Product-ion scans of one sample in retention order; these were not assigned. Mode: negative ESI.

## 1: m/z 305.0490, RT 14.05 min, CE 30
130.017(17);
131.012(13);
154.992(3);
173.027(44);
174.024(100);
175.019(53);
216.990(6);
220.983(4);
243.031(7);
244.030(9);
244.983(10);
261.043(10);
262.039(14);
264.990(13);
284.998(6);
286.042(10);
287.039(55);
288.034(49)

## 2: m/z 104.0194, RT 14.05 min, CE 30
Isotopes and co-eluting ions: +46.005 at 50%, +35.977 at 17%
70.381(100);
80.294(31);
80.767(34);
85.677(33);
87.196(31)

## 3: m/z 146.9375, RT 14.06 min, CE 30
52.991(25);
71.689(31);
102.947(100);
131.542(30)

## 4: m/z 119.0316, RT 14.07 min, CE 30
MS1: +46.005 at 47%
54.051(12);
69.756(100);
79.999(13);
81.491(13);
82.908(12)

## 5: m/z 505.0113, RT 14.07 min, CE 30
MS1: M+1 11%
54.980(6);
78.906(6);
197.985(7);
279.937(8);
310.993(10);
340.980(100);
358.990(8);
360.991(57);
364.987(13);
374.996(7);
380.997(33);
396.981(8);
404.977(13);
425.000(15);
444.992(13);
464.979(10)

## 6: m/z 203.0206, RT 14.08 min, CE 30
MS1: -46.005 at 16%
129.020(7);
130.017(19);
157.015(33);
158.011(100)

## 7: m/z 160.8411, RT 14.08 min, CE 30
57.033(3);
86.009(3);
97.058(2);
99.043(3);
101.023(3);
104.020(2);
115.019(3);
116.927(9);
120.989(3);
131.012(3);
131.983(4);
132.980(16);
140.995(3);
146.959(4);
160.840(100)

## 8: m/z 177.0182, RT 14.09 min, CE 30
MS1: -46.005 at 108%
92.995(100);
93.999(11);
113.001(89);
131.013(50);
132.012(73);
145.028(11);
146.959(10);
156.991(9);
158.156(9);
177.017(30)

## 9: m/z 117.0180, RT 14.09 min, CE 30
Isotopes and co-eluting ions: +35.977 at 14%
50.219(16);
56.426(21);
58.311(20);
69.963(100);
73.028(57);
76.798(18);
80.552(18);
83.424(18);
89.310(20);
97.715(23);
110.476(19)

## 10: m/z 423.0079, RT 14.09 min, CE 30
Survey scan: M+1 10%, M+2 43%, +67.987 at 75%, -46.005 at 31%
241.237(16);
266.988(20);
278.984(74);
287.206(12);
292.984(32);
298.992(100);
316.982(25);
318.999(22);
334.994(16);
342.979(20);
362.986(55);
373.383(13);
382.988(48);
387.752(12);
402.984(57)

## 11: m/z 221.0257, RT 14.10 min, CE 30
89.004(13);
103.919(9);
113.001(4);
130.015(4);
131.012(9);
144.031(4);
145.028(9);
154.991(8);
157.008(3);
174.024(30);
175.019(100);
176.018(9);
185.874(6);
191.014(3);
203.015(3)

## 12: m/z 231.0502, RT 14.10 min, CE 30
79.036(1);
86.008(4);
87.005(5);
91.028(1);
99.924(7);
100.025(2);
101.021(3);
115.920(6);
116.927(2);
143.951(2);
144.923(3);
147.005(2);
170.986(1);
182.986(3);
186.932(2);
187.873(1);
190.994(3);
200.019(2);
210.173(1);
210.999(3);
213.040(1);
214.038(1);
218.925(2);
231.052(100)

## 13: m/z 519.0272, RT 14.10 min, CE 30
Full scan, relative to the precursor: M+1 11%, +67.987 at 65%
72.961(13);
75.060(12);
173.044(14);
204.991(17);
264.988(18);
314.984(36);
328.981(35);
334.993(95);
354.996(100);
375.003(53);
378.981(17);
398.984(25);
458.999(19)

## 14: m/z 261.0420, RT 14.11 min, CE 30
129.020(28);
130.017(100);
131.012(61);
217.036(17);
218.031(27);
219.027(4);
243.031(10);
244.029(8);
261.043(9)

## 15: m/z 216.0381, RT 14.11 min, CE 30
69.094(1);
70.890(2);
85.013(3);
86.009(10);
87.005(4);
104.969(1);
133.009(1);
143.035(2);
152.996(1);
171.031(9);
194.989(2);
197.001(2);
197.119(1);
198.027(3);
199.021(6);
216.039(100)

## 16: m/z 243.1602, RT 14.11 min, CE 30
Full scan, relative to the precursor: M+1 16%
181.158(23);
225.151(87);
226.154(8);
243.160(100)

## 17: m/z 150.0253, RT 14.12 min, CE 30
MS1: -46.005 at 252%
104.020(64);
105.016(100);
130.016(24);
131.012(37)

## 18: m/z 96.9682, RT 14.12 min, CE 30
78.957(100);
79.956(6)

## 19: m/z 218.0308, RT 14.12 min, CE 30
86.008(3);
87.005(6);
144.031(1);
145.028(1);
172.027(5);
173.025(6);
200.019(2);
201.016(1);
218.031(100)

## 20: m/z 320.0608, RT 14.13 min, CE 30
130.015(24);
131.012(49);
173.027(12);
174.024(99);
175.019(100);
188.040(47);
189.037(60);
192.990(10);
214.994(19);
220.986(14);
232.982(21);
236.997(16);
238.992(12);
240.988(11);
244.026(15);
245.023(14);
254.986(38);
258.042(13);
260.996(21);
276.055(15);
278.989(31);
281.002(14);
287.040(15);
288.034(37);
289.033(13);
301.057(22);
302.051(84);
303.049(26)

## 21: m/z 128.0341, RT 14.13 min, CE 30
65.002(57);
72.616(48);
126.057(42);
128.034(100)

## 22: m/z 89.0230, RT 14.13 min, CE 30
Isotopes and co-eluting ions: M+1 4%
52.269(8);
57.481(7);
70.462(16);
89.023(100)

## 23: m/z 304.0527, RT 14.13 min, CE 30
129.020(9);
130.016(22);
131.012(11);
144.033(4);
154.992(9);
172.032(12);
173.027(91);
174.024(100);
175.019(24);
201.013(4);
216.990(14);
218.031(4);
220.983(4);
242.035(8);
243.031(13);
244.983(10);
260.046(9);
261.043(19);
262.039(6);
264.991(16);
282.982(14);
285.044(6);
285.208(5);
286.041(46);
287.039(74)

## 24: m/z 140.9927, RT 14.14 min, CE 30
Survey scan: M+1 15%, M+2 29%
61.067(72);
71.510(100);
72.554(64);
92.801(65)

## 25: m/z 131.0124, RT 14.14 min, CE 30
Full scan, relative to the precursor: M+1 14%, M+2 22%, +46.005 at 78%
55.353(53);
66.545(63);
75.134(49);
102.009(63);
116.758(65);
131.012(100)

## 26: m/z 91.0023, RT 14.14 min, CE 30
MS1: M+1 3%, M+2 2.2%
52.450(50);
61.991(45);
65.629(47);
71.282(100);
85.488(62)

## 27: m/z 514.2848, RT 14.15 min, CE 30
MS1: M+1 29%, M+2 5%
114.046(1);
116.085(1);
140.015(1);
242.185(1);
291.006(1);
326.987(1);
330.003(1);
331.017(1);
350.985(1);
370.992(1);
374.989(1);
390.980(1);
394.992(1);
414.983(1);
514.289(100)

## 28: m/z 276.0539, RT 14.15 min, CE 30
129.020(7);
130.017(76);
131.012(100);
144.031(34);
145.028(47);
192.990(5);
231.051(8);
232.047(31);
233.043(18);
244.028(4);
258.045(10);
259.039(3);
276.054(9)

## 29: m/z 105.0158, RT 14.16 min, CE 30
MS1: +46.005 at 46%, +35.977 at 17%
61.028(87);
64.964(96);
66.979(84);
105.016(100)

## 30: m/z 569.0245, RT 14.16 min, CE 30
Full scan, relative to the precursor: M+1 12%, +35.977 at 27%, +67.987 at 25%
59.923(13);
107.936(12);
250.776(11);
293.089(12);
321.019(13);
351.916(12);
361.012(13);
364.985(96);
378.981(23);
384.990(100);
402.990(17);
404.998(62);
413.002(17);
425.008(27);
521.285(15);
560.119(17)

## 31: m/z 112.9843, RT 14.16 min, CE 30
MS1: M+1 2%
68.994(100);
112.985(6)

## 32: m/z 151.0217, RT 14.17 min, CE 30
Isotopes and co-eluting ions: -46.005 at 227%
104.020(13);
105.016(100);
130.017(11);
131.012(31)

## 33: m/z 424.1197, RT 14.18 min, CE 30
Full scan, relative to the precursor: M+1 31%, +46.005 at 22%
68.049(1);
248.992(1);
278.989(1);
279.990(1);
298.992(2);
324.994(1);
342.985(1);
344.994(1);
362.991(1);
364.984(3);
381.112(4);
382.917(1);
384.993(1);
404.984(2);
424.120(100)

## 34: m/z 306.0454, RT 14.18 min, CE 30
130.015(10);
131.012(21);
173.027(13);
174.024(89);
175.019(100);
218.031(4);
219.027(3);
220.983(3);
243.031(3);
244.026(15);
245.023(5);
261.044(4);
262.039(14);
263.035(8);
264.992(4);
266.987(16);
284.998(4);
287.039(18);
288.034(68);
289.034(20);
306.043(3)

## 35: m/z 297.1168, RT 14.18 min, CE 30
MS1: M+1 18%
68.994(1);
96.958(2);
110.867(1);
112.984(3);
136.836(1);
154.099(1);
163.000(1);
233.155(2);
236.997(1);
248.996(2);
256.983(5);
268.985(1);
276.987(5);
278.993(1);
297.118(100)

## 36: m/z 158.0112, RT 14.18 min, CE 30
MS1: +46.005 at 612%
92.994(3);
102.987(5);
113.002(4);
114.987(9);
129.020(7);
130.015(89);
131.012(100);
158.011(21)

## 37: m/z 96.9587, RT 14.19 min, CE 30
78.957(89);
79.956(5);
96.958(100)

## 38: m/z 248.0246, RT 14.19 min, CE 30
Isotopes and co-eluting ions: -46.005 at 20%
89.003(3);
102.004(6);
103.001(12);
112.984(4);
117.016(6);
120.970(4);
130.017(12);
131.012(18);
156.012(5);
157.010(4);
173.027(15);
174.024(87);
175.019(48);
176.997(7);
183.999(7);
198.998(5);
201.020(15);
202.020(100);
203.014(68);
217.034(16);
218.031(57);
219.027(36);
220.030(11);
221.027(12);
226.992(10);
228.990(14);
231.048(6)

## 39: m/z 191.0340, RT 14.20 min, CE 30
58.993(7);
87.924(4);
102.947(100);
103.919(4);
130.015(4);
146.937(37)

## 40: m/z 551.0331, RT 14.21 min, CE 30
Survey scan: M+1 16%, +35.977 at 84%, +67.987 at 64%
63.984(14);
101.905(16);
179.009(64);
206.781(15);
266.988(17);
326.987(43);
340.982(56);
346.995(89);
362.991(20);
366.998(100);
371.148(31);
378.981(27);
387.006(80);
406.971(32);
410.987(26);
424.991(18);
430.987(33);
490.986(22);
535.618(20)

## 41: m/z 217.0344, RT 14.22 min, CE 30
85.013(1);
86.009(5);
87.005(5);
130.017(1);
143.036(1);
144.032(3);
171.030(3);
172.027(9);
176.995(1);
182.148(1);
197.003(1);
199.022(2);
200.019(3);
217.036(100)

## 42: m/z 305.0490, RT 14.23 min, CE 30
129.020(4);
130.017(19);
131.013(14);
145.028(6);
154.992(4);
173.027(45);
174.022(100);
175.019(55);
201.013(4);
216.990(3);
218.031(5);
220.983(5);
243.031(9);
244.029(9);
244.983(8);
261.044(16);
262.039(17);
264.992(13);
284.998(7);
286.041(12);
287.039(60);
288.034(51)

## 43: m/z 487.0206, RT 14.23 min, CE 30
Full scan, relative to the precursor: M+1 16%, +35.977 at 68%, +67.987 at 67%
62.917(7);
70.968(9);
79.905(8);
83.004(8);
254.986(10);
266.984(17);
302.989(24);
316.982(24);
322.990(100);
340.987(20);
342.995(50);
348.991(9);
360.992(10);
363.004(22);
366.979(20);
386.986(14);
406.986(12);
426.993(35);
446.993(15);
466.992(16)

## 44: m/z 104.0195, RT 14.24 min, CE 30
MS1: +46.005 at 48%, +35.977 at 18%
71.252(100);
80.754(46);
88.666(45);
93.705(43)

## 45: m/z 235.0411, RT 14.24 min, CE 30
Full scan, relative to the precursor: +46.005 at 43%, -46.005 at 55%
58.993(4);
85.999(4);
87.924(5);
89.003(5);
102.003(20);
103.000(100);
103.919(12);
104.020(7);
105.016(12);
130.015(5);
151.000(5);
158.011(6);
159.007(17);
166.992(5);
170.988(5);
173.027(6);
174.024(14);
175.022(5);
188.039(24);
189.036(60);
191.014(9);
194.986(16);
214.995(27);
216.036(6);
217.033(54);
218.031(67)

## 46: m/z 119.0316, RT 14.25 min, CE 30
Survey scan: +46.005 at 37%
58.238(22);
70.384(100);
97.666(26);
117.516(28)

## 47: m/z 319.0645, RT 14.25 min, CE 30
130.017(26);
131.012(33);
173.027(37);
174.022(100);
175.019(47);
182.986(14);
187.043(27);
188.039(63);
189.036(35);
202.993(18);
204.991(14);
214.994(34);
232.982(26);
234.999(14);
238.992(20);
254.986(19);
259.000(27);
270.980(18);
275.057(15);
276.055(23);
278.984(62);
287.040(32);
288.034(25);
290.987(18);
298.995(64);
300.059(22);
301.052(78);
302.048(51)

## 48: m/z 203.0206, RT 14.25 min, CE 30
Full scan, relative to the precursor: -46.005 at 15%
129.020(6);
130.017(17);
157.015(34);
158.011(100)

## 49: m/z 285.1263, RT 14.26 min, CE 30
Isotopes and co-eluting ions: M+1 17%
78.957(100);
244.983(4);
264.991(4)

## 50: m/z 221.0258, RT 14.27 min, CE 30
87.924(4);
89.004(13);
92.995(4);
103.919(9);
113.001(4);
130.015(5);
131.012(13);
144.031(3);
145.028(8);
154.992(10);
174.024(33);
175.019(100);
176.018(9);
185.874(9);
191.014(4);
200.997(4)

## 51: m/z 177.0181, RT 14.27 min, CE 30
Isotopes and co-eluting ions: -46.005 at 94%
52.919(9);
92.995(82);
113.001(100);
130.017(16);
131.014(42);
132.012(92);
137.000(12);
147.963(16);
155.184(10);
177.017(41)

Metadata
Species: Homo sapiens
MS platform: Agilent 6545 QTOF
Run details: genotype: KDM2B knockdown (shKDM2B); material: breast cancer cells; extract: 80% methanol; strain: MDA-MB-231; chromatography: Reversed phase; Agilent InfityLab Poroshell 120 SB-C18 (100 x 2.1mm, 2.7um)
Project: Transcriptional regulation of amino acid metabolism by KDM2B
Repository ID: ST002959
